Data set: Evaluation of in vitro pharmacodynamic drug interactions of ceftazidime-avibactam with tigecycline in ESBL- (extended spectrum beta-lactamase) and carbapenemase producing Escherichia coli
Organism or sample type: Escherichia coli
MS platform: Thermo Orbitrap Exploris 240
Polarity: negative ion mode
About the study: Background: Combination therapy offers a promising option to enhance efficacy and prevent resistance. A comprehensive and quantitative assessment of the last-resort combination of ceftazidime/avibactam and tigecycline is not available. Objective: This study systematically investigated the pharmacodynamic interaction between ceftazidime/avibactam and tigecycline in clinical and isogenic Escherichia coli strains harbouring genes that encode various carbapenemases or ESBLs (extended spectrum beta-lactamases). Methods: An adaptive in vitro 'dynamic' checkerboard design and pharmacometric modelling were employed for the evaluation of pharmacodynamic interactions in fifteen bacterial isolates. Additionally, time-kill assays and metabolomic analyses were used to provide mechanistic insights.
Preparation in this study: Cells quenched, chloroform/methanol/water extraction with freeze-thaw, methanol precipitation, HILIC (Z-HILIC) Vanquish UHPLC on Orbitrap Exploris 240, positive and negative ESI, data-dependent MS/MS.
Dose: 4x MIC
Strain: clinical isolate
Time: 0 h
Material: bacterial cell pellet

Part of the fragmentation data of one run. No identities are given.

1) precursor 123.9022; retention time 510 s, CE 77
| m/z | rel. int. |
|---|---|
| 48.1079 | 2 |
| 50.7255 | 2 |
| 94.0300 | 3 |
| 115.5067 | 2 |
| 118.9154 | 2 |
| 123.9023 | 100 |

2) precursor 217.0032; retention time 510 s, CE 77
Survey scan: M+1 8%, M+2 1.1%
| m/z | rel. int. |
|---|---|
| 50.5356 | 5 |
| 59.0139 | 100 |
| 72.5119 | 4 |
| 92.5901 | 4 |
| 95.3969 | 5 |
| 98.2202 | 5 |
| 174.9933 | 22 |

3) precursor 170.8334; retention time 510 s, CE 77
| m/z | rel. int. |
|---|---|
| 40.0561 | 82 |
| 78.0276 | 87 |
| 98.8982 | 93 |
| 160.9455 | 100 |

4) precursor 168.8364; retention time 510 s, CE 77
| m/z | rel. int. |
|---|---|
| 43.1720 | 99 |
| 45.1831 | 97 |
| 48.9490 | 99 |
| 52.3366 | 88 |
| 66.7288 | 98 |
| 75.8601 | 100 |
| 94.5914 | 91 |
| 105.6012 | 97 |
| 118.4464 | 91 |
| 149.6990 | 91 |

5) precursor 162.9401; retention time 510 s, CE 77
| m/z | rel. int. |
|---|---|
| 61.9885 | 100 |
| 66.6849 | 8 |
| 67.8720 | 8 |
| 89.2527 | 8 |

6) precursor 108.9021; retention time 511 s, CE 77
| m/z | rel. int. |
|---|---|
| 65.0838 | 100 |
| 81.4635 | 97 |

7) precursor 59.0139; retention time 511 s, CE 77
| m/z | rel. int. |
|---|---|
| 59.0139 | 100 |

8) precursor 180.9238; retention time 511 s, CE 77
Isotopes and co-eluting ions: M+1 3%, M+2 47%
| m/z | rel. int. |
|---|---|
| 41.0145 | 10 |
| 83.0252 | 100 |
| 112.9231 | 13 |
| 180.9242 | 22 |

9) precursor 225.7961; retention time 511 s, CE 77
| m/z | rel. int. |
|---|---|
| 76.8961 | 8 |
| 123.9024 | 21 |
| 125.9000 | 100 |
| 127.8973 | 18 |
| 225.7954 | 14 |

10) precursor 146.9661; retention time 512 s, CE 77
| m/z | rel. int. |
|---|---|
| 61.9885 | 100 |

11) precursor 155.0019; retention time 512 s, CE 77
| m/z | rel. int. |
|---|---|
| 51.0781 | 100 |
| 51.9336 | 73 |
| 52.0262 | 81 |
| 116.1152 | 85 |

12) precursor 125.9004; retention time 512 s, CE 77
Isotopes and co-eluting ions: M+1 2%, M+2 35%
| m/z | rel. int. |
|---|---|
| 47.1201 | 3 |
| 52.0830 | 3 |
| 78.6605 | 3 |
| 95.6650 | 3 |
| 125.9000 | 100 |

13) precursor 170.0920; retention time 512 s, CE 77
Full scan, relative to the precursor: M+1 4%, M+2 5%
| m/z | rel. int. |
|---|---|
| 68.2941 | 36 |
| 72.0094 | 50 |
| 153.0651 | 100 |
| 170.0916 | 75 |

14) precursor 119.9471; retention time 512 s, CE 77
| m/z | rel. int. |
|---|---|
| 45.4700 | 10 |
| 50.2584 | 9 |
| 61.9885 | 100 |
| 73.8746 | 9 |
| 88.7658 | 10 |
| 98.8045 | 9 |

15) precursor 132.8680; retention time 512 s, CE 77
| m/z | rel. int. |
|---|---|
| 69.9654 | 1 |
| 132.8681 | 100 |

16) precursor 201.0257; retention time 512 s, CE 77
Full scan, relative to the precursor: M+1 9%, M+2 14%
| m/z | rel. int. |
|---|---|
| 59.0139 | 100 |
| 157.0356 | 5 |
| 201.0261 | 5 |

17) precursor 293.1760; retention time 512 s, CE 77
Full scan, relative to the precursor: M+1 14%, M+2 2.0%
| m/z | rel. int. |
|---|---|
| 107.7723 | 12 |
| 174.3194 | 10 |
| 220.1476 | 54 |
| 221.1552 | 100 |
| 236.1060 | 55 |

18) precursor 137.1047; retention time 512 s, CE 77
| m/z | rel. int. |
|---|---|
| 40.0427 | 6 |
| 55.9790 | 7 |
| 60.0141 | 7 |
| 76.9697 | 9 |
| 137.1046 | 100 |

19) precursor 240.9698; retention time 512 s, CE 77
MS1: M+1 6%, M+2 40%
| m/z | rel. int. |
|---|---|
| 59.0139 | 100 |
| 94.0847 | 11 |
| 112.0034 | 11 |
| 205.9210 | 14 |

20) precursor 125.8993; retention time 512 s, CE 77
| m/z | rel. int. |
|---|---|
| 47.1837 | 3 |
| 49.6225 | 3 |
| 50.2170 | 3 |
| 70.8085 | 3 |
| 109.6123 | 3 |
| 125.9000 | 100 |

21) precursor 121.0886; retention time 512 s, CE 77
| m/z | rel. int. |
|---|---|
| 61.0776 | 9 |
| 94.9169 | 9 |
| 121.0887 | 100 |

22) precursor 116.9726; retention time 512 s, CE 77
| m/z | rel. int. |
|---|---|
| 41.0363 | 24 |
| 45.9673 | 24 |
| 73.0297 | 100 |
| 95.9252 | 24 |
| 99.9260 | 70 |

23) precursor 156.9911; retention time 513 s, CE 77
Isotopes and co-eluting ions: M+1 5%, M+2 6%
| m/z | rel. int. |
|---|---|
| 59.0139 | 100 |

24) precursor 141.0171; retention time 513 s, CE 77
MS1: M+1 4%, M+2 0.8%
| m/z | rel. int. |
|---|---|
| 59.0139 | 100 |

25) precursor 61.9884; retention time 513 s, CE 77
| m/z | rel. int. |
|---|---|
| 45.9935 | 9 |
| 61.9885 | 100 |

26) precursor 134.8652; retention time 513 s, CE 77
| m/z | rel. int. |
|---|---|
| 87.9064 | 1 |
| 134.8656 | 100 |

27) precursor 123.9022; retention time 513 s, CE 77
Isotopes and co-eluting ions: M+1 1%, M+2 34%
| m/z | rel. int. |
|---|---|
| 54.9962 | 2 |
| 89.9005 | 3 |
| 100.9825 | 2 |
| 123.9023 | 100 |

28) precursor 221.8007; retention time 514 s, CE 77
| m/z | rel. int. |
|---|---|
| 86.3537 | 4 |
| 101.8815 | 4 |
| 123.9022 | 100 |
| 221.8009 | 10 |

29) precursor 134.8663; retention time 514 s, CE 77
| m/z | rel. int. |
|---|---|
| 134.8382 | 1 |
| 134.8656 | 100 |
| 134.8937 | 2 |

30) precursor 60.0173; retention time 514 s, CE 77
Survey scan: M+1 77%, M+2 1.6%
| m/z | rel. int. |
|---|---|
| 60.0173 | 100 |
